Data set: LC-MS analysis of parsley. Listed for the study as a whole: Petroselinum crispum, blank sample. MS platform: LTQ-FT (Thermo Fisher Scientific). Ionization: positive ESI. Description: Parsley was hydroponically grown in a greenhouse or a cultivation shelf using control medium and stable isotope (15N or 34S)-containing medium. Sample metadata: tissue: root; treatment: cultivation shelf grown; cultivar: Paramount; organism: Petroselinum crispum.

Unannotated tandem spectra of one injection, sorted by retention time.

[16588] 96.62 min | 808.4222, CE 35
[483.441 127]
[500.498 173]
[501.393 193]
[540.583 100]
[558.479 480]
[568.450 167]
[584.525 82]
[612.595 319]
[630.510 163]
[669.407 112]
[687.556 189]
[705.499 148]
[715.530 189]
[733.478 444]
[746.648 125]
[762.397 100]
[789.849 249]
[790.595 999]

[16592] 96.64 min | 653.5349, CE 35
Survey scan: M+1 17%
[265.267 41]
[271.228 84]
[272.227 59]
[323.334 34]
[381.347 38]
[387.216 41]
[401.346 35]
[403.388 126]
[406.933 44]
[443.377 56]
[493.108 46]
[521.359 61]
[589.429 47]
[592.513 35]
[599.729 39]
[609.540 34]
[634.621 136]
[635.569 999]

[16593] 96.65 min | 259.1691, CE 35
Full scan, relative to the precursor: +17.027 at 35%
[78.951 148]
[82.981 119]
[106.938 900]
[119.013 189]
[121.091 175]
[133.059 168]
[143.122 119]
[146.986 533]
[153.146 266]
[161.067 391]
[163.121 139]
[174.013 999]
[175.081 284]
[189.149 183]
[203.166 251]
[217.133 127]
[231.162 338]
[241.219 283]

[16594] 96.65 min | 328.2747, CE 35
[128.997 117]
[142.997 73]
[185.099 55]
[198.148 61]
[199.045 145]
[213.181 71]
[214.144 62]
[227.149 84]
[228.151 67]
[249.144 109]
[250.261 77]
[282.221 62]
[284.093 74]
[285.332 141]
[292.318 60]
[299.276 57]
[309.291 967]
[310.292 999]

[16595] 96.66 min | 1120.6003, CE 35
[372.318 330]
[637.644 648]
[746.548 463]
[748.826 445]
[819.181 479]
[840.540 999]
[897.596 463]
[903.779 448]
[908.133 346]
[924.541 407]
[962.821 361]
[983.734 524]
[1063.164 519]
[1078.269 430]
[1083.542 845]
[1084.232 528]
[1101.603 662]
[1102.624 719]

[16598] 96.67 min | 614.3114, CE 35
[365.424 118]
[409.385 163]
[415.216 351]
[444.330 114]
[469.761 119]
[530.260 116]
[539.308 124]
[553.382 145]
[555.401 135]
[567.584 130]
[568.686 280]
[577.607 114]
[578.830 125]
[583.411 157]
[585.504 174]
[595.402 999]
[596.508 792]
[597.368 488]

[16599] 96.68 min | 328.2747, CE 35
[110.997 60]
[129.017 81]
[143.019 54]
[198.134 57]
[199.153 143]
[213.090 77]
[214.191 75]
[227.160 63]
[228.133 98]
[249.268 79]
[281.274 66]
[282.300 57]
[284.256 74]
[285.299 120]
[286.273 61]
[291.326 50]
[309.267 999]
[310.250 925]

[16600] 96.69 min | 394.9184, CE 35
[264.139 97]
[265.136 118]
[293.246 310]
[302.285 118]
[307.339 171]
[309.273 107]
[311.222 100]
[335.323 217]
[336.211 89]
[337.280 395]
[348.300 614]
[349.373 292]
[353.251 118]
[359.270 86]
[366.352 245]
[367.395 161]
[376.230 879]
[377.365 999]

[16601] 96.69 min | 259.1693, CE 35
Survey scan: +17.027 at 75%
[77.038 123]
[78.941 158]
[107.037 999]
[119.096 143]
[120.969 215]
[133.067 204]
[143.049 185]
[147.101 675]
[149.052 120]
[153.082 374]
[161.113 358]
[163.055 117]
[174.050 896]
[175.115 254]
[189.084 154]
[203.134 210]
[231.261 197]
[241.193 149]

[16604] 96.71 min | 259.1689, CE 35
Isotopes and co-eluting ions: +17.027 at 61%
[79.054 160]
[83.039 124]
[106.965 999]
[119.020 154]
[121.024 188]
[133.074 230]
[143.048 131]
[147.048 548]
[148.983 147]
[153.052 311]
[161.026 504]
[163.058 159]
[174.030 915]
[175.079 255]
[189.161 178]
[203.180 236]
[231.131 202]
[241.128 207]

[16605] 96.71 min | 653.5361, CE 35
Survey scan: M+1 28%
[265.290 48]
[271.162 54]
[272.006 68]
[273.041 62]
[383.286 51]
[385.324 43]
[387.355 48]
[389.319 37]
[403.230 60]
[443.510 74]
[521.201 62]
[565.477 40]
[593.484 54]
[595.597 52]
[599.783 51]
[617.811 56]
[634.775 244]
[635.708 999]

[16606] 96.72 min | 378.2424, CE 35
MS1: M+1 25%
[173.989 312]
[186.112 58]
[188.090 134]
[198.018 215]
[202.054 56]
[224.137 94]
[238.095 97]
[240.248 71]
[254.181 120]
[266.140 231]
[268.177 86]
[272.231 891]
[278.161 999]
[279.109 160]
[280.189 761]
[292.317 59]
[294.081 324]
[359.331 95]

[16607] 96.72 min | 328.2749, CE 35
[111.054 52]
[128.978 102]
[143.070 64]
[199.097 112]
[213.130 93]
[227.119 53]
[228.147 82]
[249.241 120]
[250.208 65]
[268.232 51]
[281.235 52]
[282.276 57]
[285.237 98]
[286.322 89]
[291.282 51]
[292.297 60]
[309.231 999]
[310.282 970]

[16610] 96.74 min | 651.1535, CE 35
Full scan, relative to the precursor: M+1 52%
[271.104 999]
[403.256 28]
[433.158 56]
[475.453 53]
[482.453 34]
[501.247 24]
[515.429 31]
[519.134 627]
[565.132 61]
[577.469 25]
[588.794 35]
[590.447 23]
[592.875 24]
[593.526 25]
[604.654 21]
[614.408 44]
[632.594 183]
[633.507 133]

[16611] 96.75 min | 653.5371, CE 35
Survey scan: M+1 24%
[271.132 174]
[272.011 88]
[383.278 42]
[387.168 57]
[389.425 56]
[403.410 54]
[443.486 41]
[449.513 46]
[520.466 45]
[521.182 111]
[567.121 51]
[579.320 52]
[593.492 66]
[599.654 94]
[607.525 46]
[621.104 45]
[634.856 150]
[635.635 999]

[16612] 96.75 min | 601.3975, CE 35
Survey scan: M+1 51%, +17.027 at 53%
[309.239 55]
[325.185 51]
[326.266 57]
[343.315 584]
[355.289 197]
[371.295 60]
[397.217 67]
[415.279 999]
[416.373 132]
[483.496 53]
[548.604 52]
[551.153 60]
[555.517 70]
[565.562 76]
[566.388 55]
[582.726 250]
[583.483 651]
[584.380 88]

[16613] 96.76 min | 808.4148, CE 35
[500.596 287]
[501.382 181]
[558.531 685]
[560.567 178]
[566.424 142]
[568.456 168]
[612.547 363]
[669.657 192]
[687.584 285]
[705.474 414]
[715.569 175]
[733.595 569]
[744.570 262]
[746.783 175]
[763.006 170]
[772.300 136]
[789.576 292]
[790.526 999]

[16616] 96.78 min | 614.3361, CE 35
[399.461 129]
[415.408 791]
[441.225 195]
[455.205 143]
[467.653 193]
[483.194 155]
[486.444 123]
[503.448 190]
[553.523 315]
[555.596 152]
[567.757 189]
[568.505 131]
[569.565 180]
[577.310 128]
[579.258 118]
[595.468 999]
[596.551 969]
[597.432 595]

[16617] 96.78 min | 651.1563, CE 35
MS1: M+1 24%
[271.072 999]
[403.251 35]
[433.198 52]
[435.029 20]
[474.567 24]
[475.245 33]
[481.447 27]
[519.243 664]
[549.591 29]
[563.284 30]
[564.834 29]
[565.487 29]
[588.917 24]
[590.277 21]
[591.557 49]
[604.764 21]
[632.545 143]
[633.596 160]

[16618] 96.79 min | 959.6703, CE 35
[406.285 286]
[435.252 285]
[449.974 338]
[489.276 257]
[508.234 313]
[643.281 282]
[701.314 256]
[800.224 325]
[802.842 348]
[838.507 311]
[867.535 317]
[899.209 369]
[899.902 512]
[914.107 950]
[915.878 259]
[930.589 352]
[941.094 999]
[941.947 438]

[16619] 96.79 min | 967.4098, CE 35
[329.322 409]
[449.281 216]
[511.109 247]
[593.643 374]
[685.626 201]
[697.734 576]
[698.701 417]
[752.757 222]
[803.952 194]
[818.845 255]
[820.553 366]
[831.688 221]
[923.694 194]
[930.515 672]
[948.531 999]
[949.399 626]
[950.389 747]
[951.130 401]

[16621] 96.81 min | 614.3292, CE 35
[282.345 107]
[309.207 114]
[353.241 150]
[411.499 108]
[415.376 375]
[429.252 135]
[541.607 123]
[553.518 282]
[555.522 162]
[567.562 225]
[568.587 146]
[576.944 141]
[581.408 147]
[583.362 147]
[584.411 155]
[595.394 999]
[596.515 689]
[597.430 679]

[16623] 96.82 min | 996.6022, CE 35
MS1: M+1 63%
[309.148 75]
[329.297 166]
[355.320 105]
[419.027 73]
[477.055 100]
[520.967 86]
[653.080 70]
[724.471 86]
[727.467 68]
[785.376 80]
[875.331 449]
[935.627 68]
[937.101 97]
[949.594 134]
[961.379 91]
[964.809 109]
[977.688 99]
[979.386 999]

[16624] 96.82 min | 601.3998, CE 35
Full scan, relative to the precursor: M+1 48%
[309.197 49]
[325.305 47]
[327.377 39]
[343.358 720]
[391.470 38]
[415.292 999]
[416.305 172]
[483.446 36]
[498.574 37]
[543.331 45]
[548.318 53]
[555.508 64]
[557.231 36]
[565.467 110]
[566.426 53]
[582.878 280]
[583.511 779]
[584.425 37]

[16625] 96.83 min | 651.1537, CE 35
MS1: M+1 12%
[271.082 999]
[403.244 31]
[433.138 81]
[475.264 37]
[482.390 24]
[483.264 20]
[501.063 24]
[519.224 632]
[521.112 27]
[565.126 66]
[590.571 31]
[591.447 47]
[593.369 18]
[605.579 31]
[614.583 26]
[615.663 24]
[632.594 207]
[633.669 142]

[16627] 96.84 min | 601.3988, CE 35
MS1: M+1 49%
[326.347 42]
[327.297 47]
[343.307 844]
[355.441 184]
[380.422 46]
[397.255 50]
[415.255 999]
[416.315 166]
[471.352 42]
[483.530 38]
[521.160 36]
[555.756 54]
[557.529 36]
[565.759 47]
[566.626 39]
[582.831 232]
[583.530 803]
[584.377 60]

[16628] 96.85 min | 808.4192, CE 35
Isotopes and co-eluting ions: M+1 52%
[500.502 303]
[501.411 245]
[540.574 146]
[558.488 384]
[568.447 144]
[584.397 222]
[612.392 580]
[630.557 232]
[687.578 374]
[705.597 295]
[715.434 316]
[733.500 262]
[744.524 172]
[746.594 230]
[762.540 134]
[772.621 224]
[789.486 339]
[790.628 999]

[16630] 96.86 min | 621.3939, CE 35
[393.325 92]
[409.328 171]
[410.289 237]
[427.406 114]
[428.409 120]
[466.437 91]
[490.478 102]
[547.471 119]
[559.747 125]
[561.499 116]
[563.568 87]
[576.618 126]
[584.644 156]
[585.485 205]
[589.437 80]
[602.547 999]
[603.587 950]
[604.528 101]

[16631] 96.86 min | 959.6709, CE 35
[475.044 245]
[491.485 471]
[496.549 675]
[507.359 217]
[508.479 489]
[523.319 238]
[525.368 213]
[624.520 281]
[663.523 254]
[679.788 253]
[683.167 227]
[814.316 210]
[829.737 250]
[913.508 491]
[915.637 210]
[923.632 655]
[940.812 999]
[941.613 437]

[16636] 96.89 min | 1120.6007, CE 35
[463.161 222]
[496.802 366]
[566.951 285]
[685.999 290]
[705.943 286]
[787.894 346]
[823.359 233]
[975.979 217]
[1030.186 739]
[1031.740 409]
[1034.979 433]
[1044.398 352]
[1060.091 289]
[1061.917 222]
[1065.498 310]
[1074.160 303]
[1086.395 488]
[1102.136 999]

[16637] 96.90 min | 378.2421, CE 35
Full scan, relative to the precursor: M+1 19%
[174.065 336]
[188.124 166]
[198.172 190]
[224.086 134]
[238.224 80]
[240.174 88]
[254.210 122]
[266.170 272]
[267.279 65]
[268.260 85]
[272.241 947]
[278.161 999]
[279.150 447]
[280.164 715]
[281.236 202]
[294.186 275]
[295.304 70]
[308.297 67]

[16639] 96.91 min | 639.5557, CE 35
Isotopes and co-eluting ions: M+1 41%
[311.287 83]
[369.371 108]
[371.304 223]
[387.300 383]
[388.705 101]
[389.384 804]
[406.930 643]
[553.309 88]
[579.538 104]
[593.450 91]
[595.317 102]
[602.886 84]
[603.969 124]
[607.468 134]
[611.750 258]
[620.781 421]
[621.603 999]
[622.586 87]

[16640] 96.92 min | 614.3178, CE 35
[221.116 142]
[353.210 120]
[371.325 153]
[411.333 187]
[415.246 870]
[481.773 160]
[521.146 116]
[553.479 188]
[555.515 167]
[567.599 302]
[568.333 135]
[569.400 118]
[577.663 224]
[578.706 141]
[581.384 156]
[595.466 999]
[596.506 712]
[597.351 634]

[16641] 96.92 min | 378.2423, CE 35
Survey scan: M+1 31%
[172.140 68]
[174.060 245]
[188.194 152]
[198.056 174]
[224.085 108]
[238.100 75]
[240.128 88]
[254.117 143]
[266.094 244]
[267.182 69]
[268.282 93]
[272.218 999]
[273.344 181]
[278.144 911]
[279.157 349]
[280.187 731]
[281.267 145]
[294.214 306]

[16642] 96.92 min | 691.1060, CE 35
[270.231 36]
[362.301 213]
[376.244 21]
[378.422 55]
[499.496 24]
[512.670 23]
[553.568 26]
[566.624 28]
[584.523 21]
[590.581 999]
[591.557 384]
[605.490 23]
[606.601 152]
[607.677 61]
[630.790 30]
[644.924 34]
[672.602 87]
[673.482 77]

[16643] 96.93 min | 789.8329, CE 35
[417.334 265]
[563.469 518]
[577.456 204]
[593.380 256]
[603.652 104]
[609.231 97]
[611.493 259]
[612.440 98]
[629.596 286]
[643.632 103]
[659.480 102]
[675.480 101]
[729.679 249]
[743.676 152]
[745.408 205]
[761.566 109]
[771.556 999]
[772.535 307]

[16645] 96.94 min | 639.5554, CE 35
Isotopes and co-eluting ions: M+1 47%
[191.038 62]
[371.379 208]
[387.316 240]
[389.356 621]
[405.768 79]
[407.133 404]
[523.709 49]
[553.481 57]
[577.389 52]
[579.258 116]
[593.397 51]
[603.788 92]
[604.605 54]
[607.413 70]
[611.661 194]
[620.504 181]
[621.525 999]
[622.636 97]

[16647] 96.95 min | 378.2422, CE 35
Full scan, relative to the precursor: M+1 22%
[174.121 297]
[188.099 206]
[198.060 254]
[224.095 123]
[238.054 117]
[240.137 110]
[254.187 134]
[266.047 283]
[267.169 70]
[268.129 110]
[272.217 974]
[273.246 220]
[278.169 999]
[279.182 340]
[280.176 779]
[281.216 149]
[294.195 313]
[295.279 78]

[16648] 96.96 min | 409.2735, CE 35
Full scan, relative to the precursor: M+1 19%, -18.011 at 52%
[121.033 133]
[175.087 107]
[201.181 103]
[229.062 140]
[239.193 313]
[249.176 242]
[265.142 141]
[267.093 704]
[283.262 799]
[299.170 96]
[317.217 228]
[349.220 135]
[351.268 132]
[363.440 132]
[373.333 123]
[381.274 382]
[391.344 999]
[392.359 100]

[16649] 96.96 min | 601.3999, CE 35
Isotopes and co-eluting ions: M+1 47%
[343.289 400]
[344.403 59]
[355.369 76]
[415.162 67]
[416.299 94]
[465.792 24]
[471.440 46]
[483.394 86]
[484.497 53]
[485.500 30]
[537.947 24]
[548.542 69]
[549.568 27]
[565.408 36]
[566.503 108]
[567.491 33]
[583.522 999]
[584.491 420]

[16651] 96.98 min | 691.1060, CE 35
[270.237 57]
[361.712 30]
[362.391 235]
[363.427 52]
[376.404 36]
[378.382 75]
[498.674 34]
[582.761 34]
[584.683 45]
[590.542 999]
[591.654 434]
[604.665 31]
[605.593 32]
[606.620 218]
[607.632 81]
[672.346 73]
[673.512 41]
[675.856 29]

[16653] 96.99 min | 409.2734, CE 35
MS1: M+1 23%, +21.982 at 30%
[121.057 114]
[175.059 140]
[201.170 105]
[225.163 78]
[229.116 128]
[239.115 321]
[249.147 262]
[254.211 90]
[265.257 131]
[267.095 707]
[283.157 834]
[317.237 205]
[349.235 120]
[351.325 144]
[363.377 112]
[373.374 74]
[381.306 421]
[391.306 999]

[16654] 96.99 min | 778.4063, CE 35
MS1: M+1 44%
[319.291 97]
[348.145 168]
[362.189 125]
[366.305 74]
[390.398 372]
[408.281 94]
[459.295 80]
[515.582 84]
[516.494 71]
[533.686 101]
[564.477 81]
[608.398 80]
[610.629 98]
[651.388 71]
[703.356 127]
[742.483 86]
[759.665 643]
[760.576 999]

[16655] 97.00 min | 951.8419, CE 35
[347.312 20]
[431.349 96]
[447.383 29]
[449.191 47]
[496.743 30]
[585.465 28]
[601.206 22]
[614.389 28]
[697.615 300]
[719.316 27]
[809.859 23]
[821.497 35]
[836.454 34]
[868.795 20]
[902.059 39]
[907.591 37]
[933.693 87]
[935.910 999]

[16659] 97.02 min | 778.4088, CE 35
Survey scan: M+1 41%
[288.214 75]
[319.254 111]
[348.269 108]
[362.219 271]
[390.287 161]
[408.340 89]
[516.356 83]
[533.770 77]
[534.460 84]
[542.431 76]
[676.917 84]
[685.434 92]
[703.534 145]
[718.706 77]
[732.081 92]
[742.612 126]
[759.590 401]
[760.525 999]

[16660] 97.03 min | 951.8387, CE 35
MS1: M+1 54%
[419.410 35]
[431.258 86]
[485.426 28]
[496.396 20]
[529.005 25]
[653.557 24]
[655.348 25]
[697.143 32]
[697.746 268]
[701.627 39]
[793.745 29]
[869.153 36]
[891.527 26]
[919.303 23]
[932.429 37]
[933.256 38]
[934.038 37]
[935.889 999]

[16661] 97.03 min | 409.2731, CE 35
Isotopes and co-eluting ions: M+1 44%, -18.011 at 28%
[121.016 141]
[175.129 137]
[201.141 137]
[225.184 117]
[229.168 131]
[239.077 300]
[249.194 275]
[254.249 93]
[265.221 139]
[267.224 647]
[283.210 903]
[317.241 233]
[349.310 115]
[351.346 130]
[363.324 174]
[380.694 142]
[381.375 482]
[391.323 999]

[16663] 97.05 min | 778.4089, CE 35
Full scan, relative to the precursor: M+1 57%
[225.157 92]
[302.297 77]
[319.248 79]
[320.392 83]
[334.271 64]
[348.389 113]
[362.380 155]
[390.362 341]
[408.420 197]
[498.489 93]
[516.317 95]
[608.378 111]
[626.423 74]
[703.448 197]
[732.508 87]
[742.765 102]
[759.489 432]
[760.485 999]

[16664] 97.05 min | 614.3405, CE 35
[221.095 160]
[262.810 101]
[367.309 87]
[385.173 116]
[415.266 475]
[425.435 96]
[457.395 123]
[509.515 107]
[521.149 135]
[553.181 117]
[565.598 109]
[567.509 264]
[568.626 105]
[578.592 86]
[595.517 747]
[596.470 708]
[597.451 999]
[598.590 146]

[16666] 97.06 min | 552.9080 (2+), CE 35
[361.405 165]
[363.433 155]
[377.455 128]
[387.534 131]
[403.435 165]
[405.396 210]
[423.523 183]
[455.530 162]
[492.498 165]
[493.536 174]
[495.383 265]
[496.465 232]
[507.583 233]
[511.359 173]
[517.398 126]
[521.383 206]
[534.355 999]
[535.514 443]

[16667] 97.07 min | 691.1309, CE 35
[262.257 31]
[270.210 40]
[360.432 32]
[362.368 266]
[363.272 44]
[378.360 81]
[484.583 37]
[498.671 38]
[577.475 39]
[590.548 999]
[591.539 513]
[604.522 47]
[606.563 202]
[607.412 34]
[618.543 32]
[633.637 47]
[672.903 123]
[673.722 94]

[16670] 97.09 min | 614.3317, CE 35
[323.228 172]
[407.239 228]
[415.291 599]
[483.290 168]
[528.388 177]
[539.806 193]
[545.365 192]
[553.498 481]
[555.549 182]
[567.549 516]
[577.580 506]
[579.547 165]
[581.553 308]
[582.644 163]
[595.424 999]
[596.453 812]
[597.344 933]
[598.374 177]

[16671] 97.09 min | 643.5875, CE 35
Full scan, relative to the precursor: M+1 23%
[197.043 185]
[371.248 154]
[437.484 807]
[449.273 192]
[463.393 299]
[490.451 172]
[491.403 211]
[504.603 159]
[505.508 204]
[530.174 154]
[531.628 305]
[557.479 152]
[585.771 185]
[597.061 250]
[600.174 149]
[624.419 338]
[625.473 999]
[626.584 243]

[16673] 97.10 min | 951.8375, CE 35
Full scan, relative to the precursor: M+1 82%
[431.252 117]
[433.217 28]
[496.736 43]
[642.459 20]
[683.456 26]
[693.382 24]
[697.570 209]
[701.429 52]
[759.820 44]
[784.972 22]
[835.738 22]
[877.556 23]
[899.532 23]
[915.705 21]
[923.617 31]
[933.775 147]
[934.878 43]
[935.948 999]

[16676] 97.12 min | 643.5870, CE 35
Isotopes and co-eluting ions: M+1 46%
[196.982 255]
[391.149 192]
[438.538 263]
[450.347 228]
[463.409 272]
[476.159 226]
[490.485 277]
[502.600 198]
[503.671 282]
[531.891 339]
[544.586 210]
[545.433 306]
[546.686 197]
[585.743 193]
[607.596 216]
[624.573 666]
[625.553 999]
[626.519 362]

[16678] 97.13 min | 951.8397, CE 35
[329.246 42]
[431.156 69]
[447.343 30]
[448.969 29]
[477.435 33]
[523.195 19]
[529.516 18]
[683.465 33]
[697.636 243]
[698.601 37]
[701.588 105]
[727.163 33]
[831.483 68]
[891.216 24]
[933.922 21]
[934.966 73]
[935.813 999]
[936.929 243]

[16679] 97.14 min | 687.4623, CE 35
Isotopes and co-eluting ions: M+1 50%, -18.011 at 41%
[293.277 59]
[306.185 45]
[441.252 52]
[471.462 70]
[485.575 203]
[487.435 50]
[499.518 64]
[501.505 48]
[543.471 65]
[585.513 999]
[586.473 47]
[587.572 116]
[603.722 182]
[625.533 64]
[629.614 111]
[642.233 48]
[668.893 164]
[669.661 212]

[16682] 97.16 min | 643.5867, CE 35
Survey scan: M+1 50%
[197.081 333]
[211.262 179]
[433.240 170]
[437.452 582]
[438.501 211]
[449.390 227]
[450.405 242]
[475.548 154]
[489.763 254]
[502.693 163]
[504.443 211]
[531.605 288]
[546.629 166]
[583.329 194]
[585.617 155]
[599.626 193]
[624.792 531]
[625.549 999]

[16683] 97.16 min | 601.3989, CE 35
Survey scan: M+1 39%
[343.407 20]
[385.344 18]
[415.205 16]
[416.425 19]
[465.459 17]
[471.462 21]
[483.375 90]
[484.433 63]
[485.460 36]
[520.482 17]
[538.513 19]
[548.570 62]
[549.498 40]
[565.511 36]
[566.488 81]
[567.533 23]
[583.503 999]
[584.524 350]

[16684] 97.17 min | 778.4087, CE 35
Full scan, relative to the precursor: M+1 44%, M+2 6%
[225.143 99]
[319.278 137]
[320.252 136]
[346.278 100]
[348.409 162]
[362.359 190]
[390.363 504]
[391.402 87]
[408.211 126]
[459.372 92]
[498.260 89]
[516.429 126]
[534.387 125]
[608.348 205]
[703.543 136]
[704.489 99]
[760.474 999]
[761.493 521]

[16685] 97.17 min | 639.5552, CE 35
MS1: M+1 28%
[197.193 192]
[205.072 168]
[387.286 388]
[388.271 312]
[389.342 692]
[390.277 999]
[407.141 641]
[408.022 510]
[449.336 171]
[487.375 326]
[489.444 481]
[503.677 231]
[543.545 187]
[597.128 165]
[609.553 172]
[622.716 856]
[623.486 777]
[624.273 192]

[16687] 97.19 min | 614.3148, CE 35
[309.244 123]
[369.287 144]
[415.392 733]
[445.177 195]
[463.141 128]
[469.463 213]
[539.353 215]
[551.543 173]
[553.358 363]
[554.487 151]
[555.478 213]
[567.630 303]
[569.543 199]
[570.567 174]
[582.630 158]
[595.489 865]
[596.488 999]
[597.338 877]

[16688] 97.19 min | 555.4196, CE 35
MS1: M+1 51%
[265.152 150]
[279.193 145]
[363.296 999]
[365.423 414]
[403.393 230]
[405.350 279]
[415.322 216]
[419.455 139]
[429.365 156]
[431.456 144]
[443.417 182]
[457.483 325]
[471.449 132]
[473.509 159]
[499.450 193]
[512.423 139]
[513.497 131]
[537.426 260]

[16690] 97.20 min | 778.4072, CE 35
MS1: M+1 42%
[318.983 119]
[320.224 139]
[348.312 123]
[362.327 390]
[390.392 399]
[391.261 214]
[408.289 161]
[459.234 124]
[498.312 141]
[516.294 125]
[534.348 177]
[608.758 163]
[626.575 166]
[685.648 122]
[732.603 171]
[743.515 132]
[760.517 999]
[761.544 855]

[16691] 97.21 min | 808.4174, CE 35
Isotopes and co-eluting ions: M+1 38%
[500.475 293]
[501.469 328]
[558.501 426]
[559.537 194]
[584.393 148]
[612.536 447]
[613.481 140]
[630.524 188]
[687.498 287]
[688.533 195]
[715.460 280]
[733.435 279]
[744.547 134]
[746.589 239]
[747.644 137]
[772.509 153]
[790.547 999]
[791.585 510]

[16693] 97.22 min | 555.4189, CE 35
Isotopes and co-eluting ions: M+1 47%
[279.292 116]
[363.283 999]
[365.408 427]
[377.462 134]
[391.393 109]
[403.427 175]
[415.378 237]
[417.394 135]
[419.493 121]
[429.455 187]
[431.398 146]
[443.390 252]
[471.472 134]
[473.541 142]
[485.417 115]
[499.447 201]
[527.573 118]
[537.451 317]

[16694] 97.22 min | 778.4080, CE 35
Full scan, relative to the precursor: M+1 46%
[225.202 107]
[245.197 96]
[302.144 111]
[319.231 110]
[344.278 96]
[348.283 123]
[362.299 218]
[390.352 484]
[391.334 127]
[408.226 172]
[459.285 101]
[516.479 122]
[608.433 193]
[703.496 144]
[719.522 107]
[732.480 93]
[760.562 999]
[761.631 578]

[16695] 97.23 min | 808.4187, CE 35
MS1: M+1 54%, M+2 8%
[500.607 288]
[501.490 249]
[502.532 125]
[540.481 110]
[558.447 456]
[559.539 164]
[566.459 107]
[584.497 110]
[612.435 372]
[613.572 176]
[630.571 130]
[687.530 281]
[715.424 280]
[733.509 204]
[734.577 108]
[746.623 157]
[790.511 999]
[791.569 387]

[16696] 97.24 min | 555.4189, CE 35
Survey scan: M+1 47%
[363.303 999]
[364.286 304]
[365.282 404]
[371.357 417]
[403.385 243]
[405.379 266]
[415.359 192]
[416.423 172]
[417.463 243]
[429.361 223]
[431.408 186]
[443.416 225]
[457.393 364]
[458.400 146]
[471.428 160]
[499.469 183]
[513.474 166]
[538.444 176]

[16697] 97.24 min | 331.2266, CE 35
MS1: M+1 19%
[109.060 91]
[118.950 72]
[124.966 999]
[133.133 106]
[177.130 79]
[179.042 170]
[189.198 331]
[193.175 120]
[195.050 574]
[207.197 239]
[221.148 76]
[249.259 289]
[263.265 249]
[275.308 235]
[287.344 81]
[288.268 180]
[312.295 152]
[313.266 415]

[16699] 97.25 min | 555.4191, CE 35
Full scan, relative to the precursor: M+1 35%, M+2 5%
[279.205 111]
[293.255 105]
[351.261 126]
[363.322 999]
[365.444 291]
[377.389 137]
[401.424 106]
[403.427 220]
[405.462 294]
[415.386 203]
[417.362 158]
[429.382 161]
[431.431 164]
[443.330 310]
[457.420 376]
[471.542 192]
[473.563 132]
[499.590 175]

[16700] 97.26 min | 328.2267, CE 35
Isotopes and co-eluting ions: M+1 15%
[177.134 20]
[213.085 19]
[227.134 24]
[228.226 20]
[242.229 39]
[244.214 18]
[249.246 17]
[257.240 19]
[258.275 21]
[260.186 33]
[268.215 371]
[270.235 106]
[271.308 18]
[284.217 63]
[286.270 999]
[300.308 41]
[309.347 183]
[310.300 274]

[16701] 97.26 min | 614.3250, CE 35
[237.010 179]
[367.357 194]
[383.465 201]
[415.332 620]
[517.699 138]
[553.598 408]
[556.426 223]
[565.287 139]
[567.672 402]
[568.665 172]
[569.526 273]
[571.638 212]
[572.551 196]
[577.633 158]
[582.548 158]
[595.492 999]
[596.538 786]
[597.461 891]

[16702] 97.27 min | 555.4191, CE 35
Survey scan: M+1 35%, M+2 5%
[363.319 999]
[364.411 307]
[365.345 269]
[371.310 282]
[389.365 129]
[403.475 201]
[405.354 207]
[415.348 196]
[417.408 174]
[419.364 117]
[429.417 147]
[431.397 124]
[443.343 247]
[457.456 309]
[458.440 117]
[471.427 135]
[473.370 118]
[499.462 151]
